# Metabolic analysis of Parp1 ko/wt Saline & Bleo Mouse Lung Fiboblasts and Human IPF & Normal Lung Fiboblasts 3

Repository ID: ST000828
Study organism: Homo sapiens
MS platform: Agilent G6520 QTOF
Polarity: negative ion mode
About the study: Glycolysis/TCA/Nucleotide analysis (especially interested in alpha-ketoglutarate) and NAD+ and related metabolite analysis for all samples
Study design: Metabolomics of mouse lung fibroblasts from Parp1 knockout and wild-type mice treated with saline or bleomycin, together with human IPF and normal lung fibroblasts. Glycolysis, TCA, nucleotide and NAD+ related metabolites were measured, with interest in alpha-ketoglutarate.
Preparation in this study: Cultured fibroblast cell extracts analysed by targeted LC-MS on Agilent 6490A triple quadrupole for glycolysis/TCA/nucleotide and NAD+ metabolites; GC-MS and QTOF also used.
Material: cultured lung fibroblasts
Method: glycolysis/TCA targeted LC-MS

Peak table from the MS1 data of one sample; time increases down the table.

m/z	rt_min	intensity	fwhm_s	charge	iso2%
271.083	9.85	5.8e2	29	-	-
274.052	9.87	1.2e3	111	-	-
449.101	9.87	5.2e2	6	-	-
152.037	9.89	6.8e2	6	-	-
380.996	9.90	5.8e2	10	-	-
136.894	9.92	9.8e2	5	-	-
208.072	9.92	9.7e2	28	-	-
192.957	9.92	5.9e2	24	-	-
345.087	9.94	9.8e2	35	-	-
250.040	9.94	6.8e2	13	-	-
780.034	9.97	7.7e2	5	-	-
130.087	9.97	7.5e2	11	-	-
332.914	9.99	8.8e2	16	-	-
130.993	9.99	5.4e2	15	-	-
1063.020	9.99	4.9e2	60	-	-
245.039	10.02	6.5e2	14	-	-
208.069	10.04	7.5e2	9	-	-
249.973	10.05	8.8e2	31	-	-
271.157	10.05	5.4e2	49	-	-
130.085	10.07	6.9e2	17	-	-
262.059	10.07	5.2e2	8	-	-
171.101	10.08	1.1e3	24	-	-
449.095	10.08	4.9e2	21	-	-
183.003	10.08	4.9e2	9	-	-
303.232	10.10	5.1e2	9	-	-
152.031	10.10	4.9e2	13	-	-
209.067	10.10	4.8e2	7	-	-
331.915	10.12	6.6e2	11	-	-
325.016	10.12	6.6e2	15	-	-
417.068	10.12	5.5e2	33	-	-
299.003	10.13	7.5e2	11	-	-
603.957	10.13	4.8e2	23	-	-
143.105	10.15	9.9e2	9	-	-
232.923	10.15	6.8e2	20	-	-
135.893	10.15	5.9e2	29	-	-
339.032	10.17	5.1e2	15	-	-
174.991	10.18	7.8e2	18	-	-
157.084	10.18	4.7e2	5	-	-
259.922	10.20	5.1e2	15	-	-
780.025	10.22	9.6e2	38	-	-
